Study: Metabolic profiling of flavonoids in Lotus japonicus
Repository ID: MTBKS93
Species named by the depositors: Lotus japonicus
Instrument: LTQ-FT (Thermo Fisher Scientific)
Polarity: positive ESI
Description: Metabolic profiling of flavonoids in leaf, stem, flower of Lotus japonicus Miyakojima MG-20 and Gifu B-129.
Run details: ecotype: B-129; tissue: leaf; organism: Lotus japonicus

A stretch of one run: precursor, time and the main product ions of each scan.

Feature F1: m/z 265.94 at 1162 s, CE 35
<mzs>249.01</mzs>
<intensities>100</intensities>

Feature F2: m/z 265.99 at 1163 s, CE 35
<mzs>249.15</mzs>
<intensities>100</intensities>

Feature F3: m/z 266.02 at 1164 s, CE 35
<mzs>248.98</mzs>
<intensities>100</intensities>

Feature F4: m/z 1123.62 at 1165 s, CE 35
<mzs>994.65 995.59 1037.60 1065.64 1066.62 1067.65 1095.61 1105.68 1106.64 1107.68</mzs>
<intensities>6 5 4 100 57 15 3 21 16 6</intensities>

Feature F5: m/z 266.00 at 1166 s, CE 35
<mzs>180.08 249.07</mzs>
<intensities>1 100</intensities>

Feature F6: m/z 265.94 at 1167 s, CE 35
<mzs>249.03</mzs>
<intensities>100</intensities>

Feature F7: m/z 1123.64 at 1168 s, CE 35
<mzs>994.57 995.59 1037.67 1065.66 1066.66 1067.65 1095.59 1105.63 1106.67 1107.74</mzs>
<intensities>8 5 3 100 63 18 4 25 16 6</intensities>

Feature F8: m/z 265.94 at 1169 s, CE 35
<mzs>249.05</mzs>
<intensities>100</intensities>

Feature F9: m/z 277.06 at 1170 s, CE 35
<mzs>97.97 99.08 139.97 163.05 180.14 260.09 261.18</mzs>
<intensities>100 3 1 2 3 96 7</intensities>

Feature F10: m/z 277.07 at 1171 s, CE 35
<mzs>97.98 99.08 162.88 180.12 260.07 261.22</mzs>
<intensities>100 2 1 2 85 6</intensities>

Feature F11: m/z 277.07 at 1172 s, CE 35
<mzs>97.97 99.09 180.12 260.08 261.06</mzs>
<intensities>100 2 2 82 4</intensities>

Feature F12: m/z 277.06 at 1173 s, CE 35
<mzs>97.99 99.00 180.10 260.09 261.09</mzs>
<intensities>100 3 2 81 5</intensities>

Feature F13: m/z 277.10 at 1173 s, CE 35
<mzs>97.98 99.09 180.04 260.12 261.18</mzs>
<intensities>100 2 2 77 4</intensities>

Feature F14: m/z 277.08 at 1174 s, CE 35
<mzs>98.07 99.05 180.19 260.08 261.19</mzs>
<intensities>100 4 2 76 6</intensities>

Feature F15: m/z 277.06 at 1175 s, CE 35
<mzs>98.02 99.12 179.99 260.11 261.19</mzs>
<intensities>100 5 4 83 8</intensities>

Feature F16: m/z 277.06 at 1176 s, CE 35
<mzs>98.00 99.10 180.10 260.07 261.18</mzs>
<intensities>100 3 3 71 5</intensities>

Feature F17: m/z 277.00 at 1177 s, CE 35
<mzs>97.98 99.03 180.07 260.06 261.07</mzs>
<intensities>100 1 2 84 4</intensities>

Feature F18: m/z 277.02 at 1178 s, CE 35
<mzs>97.99 99.02 180.14 260.09 261.22</mzs>
<intensities>100 3 2 70 6</intensities>

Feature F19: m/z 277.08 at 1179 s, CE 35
<mzs>97.99 99.15 180.23 260.06 261.10</mzs>
<intensities>100 3 3 79 7</intensities>

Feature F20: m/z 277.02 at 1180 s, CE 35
<mzs>97.99 98.93 180.10 260.06 261.10</mzs>
<intensities>100 3 2 73 6</intensities>

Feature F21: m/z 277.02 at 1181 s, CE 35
<mzs>97.98 99.07 180.14 260.12 261.22</mzs>
<intensities>100 3 2 75 6</intensities>

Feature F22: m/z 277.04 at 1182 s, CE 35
<mzs>98.03 99.15 180.03 260.12 261.14</mzs>
<intensities>100 2 1 68 5</intensities>

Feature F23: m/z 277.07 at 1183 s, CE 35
<mzs>98.10 99.12 180.13 260.09 261.07</mzs>
<intensities>100 3 2 75 6</intensities>

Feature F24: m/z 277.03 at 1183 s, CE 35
<mzs>98.07 99.13 180.24 242.09 260.08 261.24</mzs>
<intensities>100 4 3 1 69 7</intensities>

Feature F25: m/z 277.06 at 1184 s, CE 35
<mzs>97.97 99.06 180.13 260.12 261.23</mzs>
<intensities>100 2 2 69 5</intensities>

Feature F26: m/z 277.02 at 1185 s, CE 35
<mzs>98.02 99.06 180.10 260.14 261.20</mzs>
<intensities>100 2 2 71 7</intensities>

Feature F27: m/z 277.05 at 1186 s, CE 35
<mzs>98.09 99.08 180.17 260.06 261.15</mzs>
<intensities>100 3 1 79 7</intensities>

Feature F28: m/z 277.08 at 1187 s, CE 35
<mzs>97.98 99.07 180.06 260.12 261.07</mzs>
<intensities>100 4 2 76 5</intensities>

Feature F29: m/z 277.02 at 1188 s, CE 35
<mzs>98.02 99.11 180.14 260.13 261.17</mzs>
<intensities>100 3 2 74 3</intensities>

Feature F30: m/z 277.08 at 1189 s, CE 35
<mzs>98.06 99.08 180.06 260.09 261.19</mzs>
<intensities>100 3 2 69 6</intensities>

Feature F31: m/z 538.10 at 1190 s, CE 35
<mzs>279.13 279.78 408.63</mzs>
<intensities>6 1 100</intensities>

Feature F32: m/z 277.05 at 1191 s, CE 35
<mzs>97.99 99.06 180.19 260.09 261.14</mzs>
<intensities>100 2 2 77 4</intensities>

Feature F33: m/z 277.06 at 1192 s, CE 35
<mzs>97.97 99.09 180.10 260.06 261.08</mzs>
<intensities>100 2 2 77 6</intensities>

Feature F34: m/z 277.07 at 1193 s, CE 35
<mzs>97.94 99.03 180.15 260.09 261.22</mzs>
<intensities>100 2 3 72 4</intensities>

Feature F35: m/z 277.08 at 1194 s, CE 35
<mzs>98.06 99.10 180.14 242.11 260.09 261.19</mzs>
<intensities>100 3 2 1 73 6</intensities>

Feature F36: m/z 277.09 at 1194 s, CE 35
<mzs>97.98 98.99 180.14 260.05 261.18</mzs>
<intensities>100 3 2 76 4</intensities>

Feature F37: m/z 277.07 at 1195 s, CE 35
<mzs>98.01 99.07 180.11 260.10 261.19</mzs>
<intensities>100 2 2 77 4</intensities>

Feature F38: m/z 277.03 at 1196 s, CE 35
<mzs>98.02 99.06 180.11 260.07 261.16</mzs>
<intensities>100 2 2 80 6</intensities>

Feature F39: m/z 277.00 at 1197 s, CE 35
<mzs>97.98 99.09 180.07 260.08 261.19</mzs>
<intensities>100 2 1 79 3</intensities>

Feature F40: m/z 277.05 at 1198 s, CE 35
<mzs>98.01 99.10 180.08 242.25 260.08 261.10</mzs>
<intensities>100 2 3 1 81 4</intensities>

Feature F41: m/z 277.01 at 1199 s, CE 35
<mzs>98.08 99.00 180.05 260.12 261.21</mzs>
<intensities>100 2 2 76 5</intensities>

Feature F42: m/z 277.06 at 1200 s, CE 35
<mzs>98.01 99.06 180.15 260.06 261.09</mzs>
<intensities>100 2 1 75 5</intensities>

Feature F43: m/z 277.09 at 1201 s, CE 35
<mzs>97.98 99.15 180.01 260.10 261.17</mzs>
<intensities>100 2 2 80 5</intensities>

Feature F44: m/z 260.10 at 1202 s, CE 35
<mzs>97.99 99.06 140.02 242.11 243.15</mzs>
<intensities>100 5 4 33 5</intensities>

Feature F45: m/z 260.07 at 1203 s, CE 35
<mzs>98.03 99.10 140.10 242.09 243.19</mzs>
<intensities>100 4 2 32 5</intensities>

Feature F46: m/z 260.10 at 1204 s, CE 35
<mzs>98.01 99.07 140.17 242.09 243.21</mzs>
<intensities>100 5 3 32 5</intensities>

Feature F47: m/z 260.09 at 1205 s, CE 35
<mzs>98.03 98.99 140.05 242.08 243.08</mzs>
<intensities>100 5 3 32 5</intensities>

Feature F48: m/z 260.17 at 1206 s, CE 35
<mzs>97.98 99.00 140.10 242.21 243.14</mzs>
<intensities>100 5 2 32 3</intensities>

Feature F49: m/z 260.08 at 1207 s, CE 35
<mzs>97.98 99.08 140.07 242.13 243.20</mzs>
<intensities>100 5 3 31 5</intensities>

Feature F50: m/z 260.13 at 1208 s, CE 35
<mzs>98.02 99.10 140.08 242.11 243.10</mzs>
<intensities>100 4 3 36 6</intensities>

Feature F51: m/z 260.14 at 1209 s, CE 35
<mzs>98.03 99.03 140.11 242.10 243.11</mzs>
<intensities>100 5 3 34 4</intensities>

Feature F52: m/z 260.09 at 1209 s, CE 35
<mzs>98.00 99.08 140.07 242.10 243.10 250.99</mzs>
<intensities>100 5 2 35 4 1</intensities>

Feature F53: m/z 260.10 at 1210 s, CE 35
<mzs>98.05 99.07 140.11 185.24 242.14 243.10</mzs>
<intensities>100 7 3 1 33 4</intensities>

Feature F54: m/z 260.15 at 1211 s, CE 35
<mzs>98.00 99.11 140.01 242.13 243.24</mzs>
<intensities>100 6 3 34 3</intensities>

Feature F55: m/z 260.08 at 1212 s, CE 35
<mzs>97.96 99.09 140.09 242.16 243.10 250.80</mzs>
<intensities>100 5 2 33 4 1</intensities>

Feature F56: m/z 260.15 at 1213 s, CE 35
<mzs>98.00 99.13 140.10 242.11 243.16</mzs>
<intensities>100 5 3 33 4</intensities>

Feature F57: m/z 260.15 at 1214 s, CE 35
<mzs>98.00 99.09 140.12 242.14 243.09</mzs>
<intensities>100 6 3 27 5</intensities>

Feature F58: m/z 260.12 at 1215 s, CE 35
<mzs>97.97 99.11 140.05 242.11 243.13 250.98</mzs>
<intensities>100 5 3 31 5 1</intensities>

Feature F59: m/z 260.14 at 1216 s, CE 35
<mzs>97.98 99.03 140.10 242.17 243.17</mzs>
<intensities>100 5 2 33 4</intensities>

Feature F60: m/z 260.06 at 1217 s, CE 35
<mzs>98.01 99.10 140.07 242.14 243.31</mzs>
<intensities>100 5 3 30 3</intensities>
